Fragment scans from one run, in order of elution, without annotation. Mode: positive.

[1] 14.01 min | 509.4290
• 154.0545 278
• 356.2086 999
• 478.3091 267

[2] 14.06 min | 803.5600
• 203.1006 74
• 204.1010 65
• 219.1419 999
• 220.1354 831
• 221.1140 209
• 729.2957 32
• 730.3798 87
• 784.6251 42
• 785.6908 107
• 786.5159 299

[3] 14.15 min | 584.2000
• 236.9690 257
• 237.9816 108
• 239.0015 167
• 313.0540 38
• 372.9901 54
• 534.9792 999

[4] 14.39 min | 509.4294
• 154.0112 248
• 356.2012 999
• 357.2777 35
• 478.3503 230
• 479.3129 31

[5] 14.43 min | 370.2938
• 95.0805 40
• 98.0500 84
• 123.0323 999
• 133.1499 33
• 134.8340 40
• 154.1760 491
• 175.1432 55
• 199.0753 251
• 217.1560 110
• 243.0772 54
• 244.1789 34
• 274.3454 31
• 311.3692 106
• 339.3242 53
• 352.2802 31
• 370.2901 968

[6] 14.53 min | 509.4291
• 123.1007 32
• 154.0704 318
• 356.2249 999
• 357.2186 47
• 478.3398 323
• 491.1046 62
• 492.4720 34

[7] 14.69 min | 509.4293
• 154.0344 224
• 356.2909 667
• 357.3353 42
• 478.3723 195
• 479.4941 24
• 491.4989 27
• 509.4249 999

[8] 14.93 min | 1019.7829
• 366.8775 52
• 399.9211 34
• 400.9582 71
• 426.9054 87
• 627.3961 105
• 631.2838 44
• 680.9170 97
• 689.0193 33
• 707.4299 53
• 721.4387 106
• 831.6806 53
• 879.4453 75
• 903.5224 64
• 921.5668 39
• 937.5218 84
• 941.6938 38
• 959.4016 361
• 961.1103 54
• 965.6735 61
• 981.3452 83
• 983.7507 999
• 1001.3771 78

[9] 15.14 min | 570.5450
• 120.9460 50
• 123.0545 59
• 135.0173 98
• 137.0448 53
• 149.0381 33
• 151.1440 35
• 152.9942 35
• 158.1655 32
• 225.1546 364
• 254.2944 187
• 271.2668 69
• 272.2781 999
• 328.3095 111
• 371.1883 55
• 496.4683 121
• 553.2964 148

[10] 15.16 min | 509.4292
• 154.0299 331
• 356.2180 999
• 357.2186 32
• 478.3566 273
• 479.3975 35
• 491.4066 39

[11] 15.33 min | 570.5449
• 121.0094 53
• 123.0009 64
• 135.0291 105
• 137.0443 51
• 149.0497 73
• 151.0625 37
• 153.0544 30
• 158.1046 36
• 163.0367 34
• 172.1339 33
• 207.1346 61
• 225.1190 487
• 254.2372 238
• 271.2391 62
• 272.2501 999
• 328.2715 127
• 496.5333 113
• 514.2829 61
• 553.3251 39

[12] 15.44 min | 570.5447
• 121.0038 42
• 123.0464 49
• 135.0015 87
• 137.0835 46
• 149.0353 74
• 151.0924 40
• 158.0730 50
• 172.1386 33
• 207.1123 63
• 225.1039 443
• 254.2480 202
• 271.2135 66
• 272.2194 999
• 328.2568 120
• 496.4280 105
• 514.2142 125

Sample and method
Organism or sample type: Homo sapiens
Mass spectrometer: LTQ Velos ETD
Study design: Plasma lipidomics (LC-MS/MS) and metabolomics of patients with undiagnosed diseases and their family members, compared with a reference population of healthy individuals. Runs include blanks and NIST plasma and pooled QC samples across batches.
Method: LC-MS/MS lipidomics, positive mode
Clinical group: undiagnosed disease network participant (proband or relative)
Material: blood plasma
Dataset: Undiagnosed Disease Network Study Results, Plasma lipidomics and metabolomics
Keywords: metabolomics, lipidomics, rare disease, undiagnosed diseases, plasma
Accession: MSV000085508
